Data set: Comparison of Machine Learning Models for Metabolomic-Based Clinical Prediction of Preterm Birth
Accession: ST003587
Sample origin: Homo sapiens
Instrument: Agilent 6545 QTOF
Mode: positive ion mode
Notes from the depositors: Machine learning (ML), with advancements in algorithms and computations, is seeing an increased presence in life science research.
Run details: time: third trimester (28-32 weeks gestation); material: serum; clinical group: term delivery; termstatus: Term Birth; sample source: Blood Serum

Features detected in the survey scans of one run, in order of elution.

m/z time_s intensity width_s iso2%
197.115 253 5.9e2 6 -
294.085 253 5.5e2 7 -
291.167 253 4.9e2 7 -
943.987 253 2.8e2 4 -
193.143 253 9.8e2 5 -
213.012 253 9.5e2 3 -
136.562 253 4.4e2 4 -
192.941 253 2.9e2 5 -
364.221 254 3.9e2 9 -
66.004 254 2.7e2 5 -
220.934 254 2.4e2 2 -
614.780 254 9.4e2 3 -
311.885 254 7.5e2 3 -
622.761 254 4.1e2 2 -
362.240 254 3.8e2 2 -
402.234 255 1.0e3 4 -
402.862 255 6.4e2 3 -
353.491 255 4.9e2 3 -
625.772 255 3.0e2 2 -
415.511 255 1.2e3 3 -
278.099 255 7.0e2 5 -
312.136 255 4.5e2 3 -
116.550 255 3.3e2 2 -
521.749 255 3.2e2 2 -
207.063 255 2.9e2 4 -
463.529 256 8.0e2 4 -
652.366 256 7.8e2 11 -
767.428 256 4.1e2 12 -
258.169 256 3.7e2 2 -
705.393 256 3.0e2 2 -
638.351 256 2.8e2 3 -
229.104 256 1.5e3 6 -
686.806 256 6.5e2 3 -
451.215 256 5.0e2 3 -
303.155 256 1.2e3 3 -
347.899 256 7.1e2 4 -
434.519 256 5.3e2 3 -
643.291 256 3.6e2 2 -
421.869 256 3.1e2 2 -
203.138 257 7.1e2 3 -
348.149 257 6.8e2 3 -
463.863 257 5.8e2 4 -
88.509 257 3.2e2 4 -
179.155 257 3.0e2 2 -
186.149 257 1.6e3 3 -
450.880 257 5.4e2 3 -
245.135 257 5.2e2 4 -
326.141 257 3.0e2 3 -
768.848 257 2.7e2 2 -
177.052 257 5.4e2 4 -
434.852 257 4.5e2 2 -
314.217 257 4.2e2 2 -
175.073 257 3.9e2 2 -
208.094 258 4.2e2 3 -
191.068 258 1.3e3 4 -
273.129 258 6.0e2 4 -
169.085 258 4.3e2 4 -
208.130 258 4.0e2 3 -
256.190 258 1.4e3 4 -
515.283 258 3.3e2 4 -
238.180 259 1.0e3 4 -
194.115 259 9.5e2 4 -
432.279 259 7.2e2 3 -
441.738 259 6.3e2 12 -
597.343 259 6.2e2 5 -
224.126 259 4.9e2 7 -
243.120 259 3.5e2 9 -
227.089 259 3.2e2 3 -
215.022 259 3.0e2 3 -
363.198 259 1.1e3 4 -
267.119 259 5.3e2 23 -
130.008 259 2.4e2 3 -
491.208 260 3.4e2 3 -
198.046 260 3.0e2 2 -
442.239 260 4.3e2 10 -
254.136 260 3.0e2 2 -
196.050 260 1.0e3 3 -
502.540 260 6.2e2 4 -
165.102 260 4.9e2 3 -
125.071 260 4.0e2 4 -
456.249 260 3.7e2 3 -
386.203 261 5.7e2 3 -
489.222 261 1.6e3 3 -
744.320 261 1.6e3 3 -
860.487 261 1.5e3 7 -
707.408 261 1.4e3 4 -
251.125 261 1.3e3 3 -
755.311 261 5.9e2 3 -
752.302 261 4.8e2 4 -
214.105 261 4.7e2 2 -
626.350 261 4.5e2 10 -
283.114 261 4.0e2 17 -
737.418 261 3.9e2 8 -
257.135 261 3.6e2 4 -
496.549 261 3.6e2 2 -
450.743 261 3.3e2 7 -
100.076 261 3.3e2 11 -
376.655 261 1.3e3 3 -
376.906 261 9.7e2 3 -
878.497 261 4.2e2 5 -
560.312 261 2.7e2 4 -
763.434 262 5.8e2 13 -
400.219 262 4.3e2 11 -
114.091 262 7.2e2 4 -
861.489 262 6.4e2 9 -
506.778 262 2.5e2 2 -
247.141 262 8.5e2 3 -
139.075 262 5.7e2 6 -
528.289 262 4.2e2 8 -
419.756 262 3.9e2 10 -
498.275 262 3.1e2 8 -
192.942 262 2.9e2 6 -
248.125 263 4.6e2 2 -
303.141 263 8.5e2 7 -
246.022 263 6.6e2 3 -
166.122 263 5.3e2 3 -
229.068 264 4.8e2 2 -
207.063 264 3.7e2 4 -
161.057 264 4.4e2 3 -
227.088 264 3.5e2 3 -
293.083 264 3.1e2 2 -
377.176 264 4.4e2 4 -
501.293 264 3.1e2 7 -
475.290 265 4.5e2 9 -
235.070 265 3.9e2 2 -
971.554 265 3.7e2 10 -
303.166 265 4.3e2 11 -
284.146 265 3.1e2 2 -
497.271 265 1.3e3 14 -
402.235 265 1.2e3 7 -
223.093 265 1.2e3 6 -
506.277 265 5.4e2 12 -
192.099 265 4.7e2 4 -
739.328 265 4.1e2 3 -
111.117 266 1.5e3 4 -
609.789 266 3.7e2 3 -
477.305 266 7.0e2 8 -
169.119 266 5.8e2 3 -
225.073 266 4.4e2 5 -
69.069 266 3.4e2 3 -
258.131 267 6.4e2 7 -
265.104 267 3.5e2 3 -
88.932 267 3.4e2 6 -
97.969 267 3.1e2 3 -
749.380 267 3.1e2 2 -
64.016 267 2.6e2 3 -
191.068 268 1.0e3 3 -
248.125 268 7.6e2 3 -
456.262 268 3.0e2 2 -
476.304 268 4.1e2 3 -
347.161 268 3.9e2 3 -
193.083 268 1.2e3 4 -
222.110 268 3.9e2 3 -
943.988 268 3.0e2 3 -
486.281 268 2.5e2 4 -
257.099 269 6.6e2 4 -
347.129 269 5.1e2 4 -
207.099 269 4.8e2 9 -
455.261 269 8.7e2 5 -
407.223 269 6.1e2 4 -
535.234 269 3.6e2 2 -
240.180 269 4.6e2 3 -
341.215 269 4.3e2 3 -
285.130 269 3.5e2 4 -
100.076 269 3.4e2 3 -
562.312 270 3.7e2 8 -
286.200 270 3.7e2 2 -
329.156 270 3.3e2 7 -
358.242 270 1.4e3 3 -
553.307 270 8.5e2 13 -
174.128 270 8.1e2 8 -
267.119 270 3.8e2 7 -
254.136 270 3.3e2 2 -
504.279 270 4.5e2 13 -
331.171 270 2.4e2 3 -
175.074 271 5.8e2 4 -
257.980 271 4.5e2 6 -
185.128 271 3.9e2 2 -
88.509 271 3.0e2 4 -
258.241 271 4.0e2 2 -
88.932 271 2.3e2 3 -
506.277 272 3.1e2 2 -
514.306 272 2.8e2 3 -
818.476 272 6.5e2 9 -
561.811 272 5.0e2 14 -
269.135 272 3.3e2 3 -
192.099 273 9.7e2 3 -
495.239 273 6.0e2 4 -
265.103 273 2.9e2 2 -
166.086 273 3.8e2 2 -
565.281 273 1.3e3 4 -
552.806 273 1.1e3 12 -
559.814 273 4.7e2 16 -
171.100 273 2.6e2 3 -
210.110 274 1.3e3 3 -
617.846 274 4.5e2 12 -
609.343 274 4.4e2 14 -
420.733 274 3.7e2 6 -
269.098 274 4.6e2 4 -
170.118 274 3.9e2 3 -
583.824 274 3.5e2 12 -
251.124 274 2.8e2 5 -
248.125 274 7.3e2 3 -
386.203 274 6.5e2 6 -
253.140 274 4.3e2 5 -
192.941 274 2.9e2 9 -
476.267 275 6.7e2 13 -
530.823 275 3.6e2 6 -
249.109 275 3.4e2 2 -
122.097 275 3.1e2 4 -
608.340 275 1.3e3 12 -
566.329 275 7.3e2 9 -
224.127 275 7.1e2 4 -
588.374 275 5.6e2 4 -
358.209 275 7.7e2 4 -
294.690 275 5.0e2 3 -
639.358 275 4.1e2 10 -
260.154 275 3.1e2 7 -
131.001 276 3.2e2 6 -
617.344 276 5.1e2 15 -
196.095 276 6.2e2 2 -
212.071 276 5.4e2 3 -
199.131 277 8.2e2 3 -
874.501 277 3.2e2 12 -
347.166 277 7.9e2 7 -
402.235 277 7.3e2 3 -
460.734 278 6.2e2 4 -
211.143 278 5.9e2 3 -
929.543 278 4.2e2 10 -
331.210 278 3.9e2 1 -
104.044 278 3.8e2 2 -
273.130 278 3.6e2 5 -
694.892 278 2.9e2 2 -
117.549 278 7.5e2 4 -
239.070 278 3.9e2 2 -
511.287 278 3.1e2 12 -
579.260 278 3.0e2 2 -
225.073 278 1.5e3 3 -
209.078 278 7.0e2 5 -
150.089 278 6.0e2 4 -
128.107 278 5.8e2 3 -
451.250 278 4.4e2 3 -
664.877 278 4.3e2 12 -
391.192 278 4.1e2 8 -
182.985 278 4.0e2 25 -
428.242 278 3.7e2 5 -
239.088 279 9.2e2 4 -
531.801 279 6.5e2 13 -
221.078 279 4.4e2 6 -
615.849 279 3.9e2 9 -
205.083 279 3.5e2 4 -
192.101 279 4.1e2 2 -
663.874 279 9.5e2 13 -
513.302 280 9.8e2 8 -
615.347 280 4.9e2 19 -
695.394 280 3.2e2 8 -
265.104 280 4.2e2 13 -
402.268 280 1.6e3 3 -
609.307 280 9.7e2 3 -
329.156 280 2.6e2 2 -
385.241 280 4.0e2 2 -
243.114 280 3.9e2 4 -
469.277 280 3.6e2 5 -
183.063 281 7.6e2 4 -
233.115 281 4.4e2 3 -
539.265 281 4.1e2 2 -
122.097 281 4.0e2 3 -
205.044 281 3.0e2 2 -
560.316 281 3.0e2 10 -
672.879 281 4.6e2 14 -
350.224 281 4.4e2 12 -
229.106 282 1.6e3 3 -
283.150 282 1.2e3 6 -
286.237 282 7.5e2 4 -
671.383 282 4.1e2 12 -
273.130 282 3.8e2 3 -
532.302 282 3.7e2 11 -
261.156 282 7.8e2 3 -
217.143 282 5.8e2 3 -
189.050 282 5.3e2 3 -
112.533 282 4.6e2 1 -
163.549 282 9.4e2 3 -
86.517 282 3.8e2 3 -
291.080 282 3.4e2 2 -
679.886 282 2.6e2 3 -
267.119 283 1.2e3 4 -
386.203 283 1.1e3 3 -
728.413 283 6.4e2 11 -
143.036 283 5.8e2 3 -
670.881 283 4.3e2 12 -
414.235 283 3.9e2 18 -
213.109 283 3.2e2 4 -
169.085 283 2.6e2 4 -
120.081 283 1.1e3 3 -
471.736 283 1.1e3 3 -
719.408 283 1.0e3 11 -
427.740 283 5.2e2 15 -
750.426 283 3.4e2 10 -
179.067 283 3.1e2 4 -
88.509 283 2.8e2 3 -
335.135 283 2.7e2 2 -
314.809 283 4.7e2 4 -
279.120 283 3.0e2 5 -
783.947 284 4.7e2 13 -
806.460 284 3.7e2 11 -
594.846 284 3.7e2 2 -
238.180 284 6.7e2 3 -
587.335 284 6.5e2 12 -
279.096 284 4.0e2 3 -
428.242 284 3.5e2 4 -
671.878 284 2.6e2 6 -
624.370 284 1.3e3 11 -
483.275 284 1.1e3 16 -
775.443 284 8.1e2 10 -
677.397 284 7.1e2 12 -
720.412 284 4.8e2 16 -
726.415 284 4.1e2 16 -
211.130 284 3.3e2 3 -
219.098 285 5.7e2 4 -
784.448 285 4.5e2 11 -
216.099 285 3.2e2 2 -
184.003 285 3.0e2 4 -
168.138 285 6.7e2 3 -
483.776 285 6.3e2 19 -
839.481 285 5.1e2 12 -
587.836 285 4.6e2 10 -
220.934 285 3.2e2 2 -
774.942 286 6.8e2 11 -
830.977 286 6.6e2 11 -
253.140 286 4.7e2 6 -
643.370 286 4.5e2 12 -
592.344 286 3.4e2 3 -
727.414 286 3.2e2 9 -
421.203 286 9.9e2 3 -
329.155 286 4.7e2 7 -
218.114 286 4.7e2 2 -
490.283 286 2.9e2 3 -
554.249 286 2.8e2 2 -
735.437 287 1.3e3 15 -
830.476 287 7.2e2 12 -
283.114 287 3.8e2 7 -
126.091 287 1.1e3 3 -
239.088 287 7.8e2 4 -
653.334 287 5.2e2 4 -
251.174 287 4.9e2 3 -
100.075 287 3.3e2 8 -
338.161 287 7.0e2 3 -
391.192 287 5.9e2 6 -
405.758 287 4.0e2 10 -
435.219 287 3.6e2 5 -
131.001 287 3.1e2 4 -
886.010 288 4.9e2 11 -
666.269 288 4.5e2 4 -
895.516 288 4.5e2 11 -
781.949 288 3.8e2 8 -
179.068 288 3.8e2 11 -
227.125 288 3.1e2 3 -
211.143 288 6.3e2 3 -
698.403 288 5.8e2 12 -
861.494 288 3.7e2 9 -
261.156 288 5.2e2 4 -
655.278 288 4.4e2 3 -
539.811 288 3.7e2 11 -
838.482 288 3.5e2 9 -
685.102 288 3.5e2 2 -
165.088 289 1.1e3 4 -
161.057 289 7.4e2 4 -
886.511 289 5.7e2 10 -
676.669 289 5.3e2 4 -
839.983 289 4.6e2 11 -
754.438 289 4.4e2 11 -
895.014 289 4.2e2 9 -
782.450 289 4.0e2 13 -
685.357 289 3.0e2 3 -
622.354 289 2.9e2 13 -
272.185 289 1.1e3 3 -
446.294 289 8.5e2 3 -
197.078 289 2.8e2 2 -
127.073 289 7.4e2 14 -
209.078 289 4.8e2 7 -
943.988 289 4.2e2 10 -
950.548 289 4.1e2 10 -
790.953 289 2.5e2 2 -
642.868 290 6.0e2 13 -
677.004 290 5.1e2 5 -
699.405 290 2.7e2 3 -
421.239 290 1.3e3 6 -
318.164 290 1.1e3 4 -
613.339 290 8.5e2 3 -
180.045 290 5.1e2 3 -
580.344 290 4.4e2 7 -
942.045 290 4.3e2 10 -
917.527 290 3.1e2 5 -
791.999 290 2.6e2 2 -
191.068 290 9.7e2 4 -
594.844 290 9.5e2 16 -
475.323 290 6.6e2 4 -
123.080 290 5.1e2 2 -
215.125 290 4.7e2 4 -
753.936 290 4.4e2 11 -
